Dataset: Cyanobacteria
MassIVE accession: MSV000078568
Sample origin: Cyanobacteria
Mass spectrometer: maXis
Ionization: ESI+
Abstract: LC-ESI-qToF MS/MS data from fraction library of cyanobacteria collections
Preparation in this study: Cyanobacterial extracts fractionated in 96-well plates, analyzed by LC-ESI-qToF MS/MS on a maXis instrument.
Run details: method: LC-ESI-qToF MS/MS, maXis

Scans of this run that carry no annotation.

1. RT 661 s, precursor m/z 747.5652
m/z 725.177,5% 712.374,5% 711.476,5% 711.385,35% 710.518,5% 710.382,43% 709.381,100% 693.348,6% 494.556,5% 226.950,11%.

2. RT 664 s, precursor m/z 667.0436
m/z 664.925,28% 498.905,23% 430.917,52% 362.925,51% 294.943,28% 291.211,24% 284.104,21% 244.176,20% 226.952,100% 158.964,61%.

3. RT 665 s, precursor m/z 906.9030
m/z 904.428,14% 770.849,20% 638.421,12% 634.875,24% 566.895,14% 498.892,12% 363.924,10% 362.929,27% 226.951,100% 158.965,12%.

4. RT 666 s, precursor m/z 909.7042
m/z 906.655,18% 905.623,27% 838.831,23% 770.856,29% 634.875,34% 566.888,40% 498.907,17% 494.570,59% 362.928,51% 226.951,100%.

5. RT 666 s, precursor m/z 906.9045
m/z 904.670,21% 770.849,65% 702.862,20% 634.875,31% 566.889,24% 430.914,26% 362.922,34% 294.937,19% 227.201,28% 226.952,100%.

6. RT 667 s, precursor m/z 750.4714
m/z 747.498,5% 712.379,20% 711.377,50% 710.379,52% 709.378,100%.

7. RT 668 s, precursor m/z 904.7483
m/z 770.842,11% 702.856,32% 637.427,13% 634.880,12% 566.888,12% 498.894,11% 430.906,11% 362.923,16% 227.201,13% 226.949,100%.

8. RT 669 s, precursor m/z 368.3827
m/z 366.377,13% 349.341,9% 327.341,12% 326.339,77% 308.331,9% 283.319,7% 282.313,100% 267.115,7% 240.233,7% 235.119,7%.

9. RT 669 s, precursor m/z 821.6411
m/z 818.571,26% 817.549,29% 735.122,24% 633.666,26% 438.503,32% 430.911,35% 422.268,26% 367.900,26% 276.948,24% 226.952,100%.

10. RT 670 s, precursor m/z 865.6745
m/z 862.606,42% 861.625,25% 634.888,28% 524.831,28% 430.911,62% 388.854,33% 362.929,47% 226.950,100% 164.085,22% 158.965,30%.

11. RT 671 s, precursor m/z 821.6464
m/z 819.533,50% 786.065,35% 693.462,38% 641.108,36% 486.262,36% 430.918,36% 362.934,89% 284.309,40% 226.950,100% 158.972,37%.

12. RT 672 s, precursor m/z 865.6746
m/z 862.639,18% 861.622,32% 524.820,16% 456.833,16% 430.913,29% 362.944,18% 362.918,23% 320.861,21% 226.951,100% 158.960,30%.
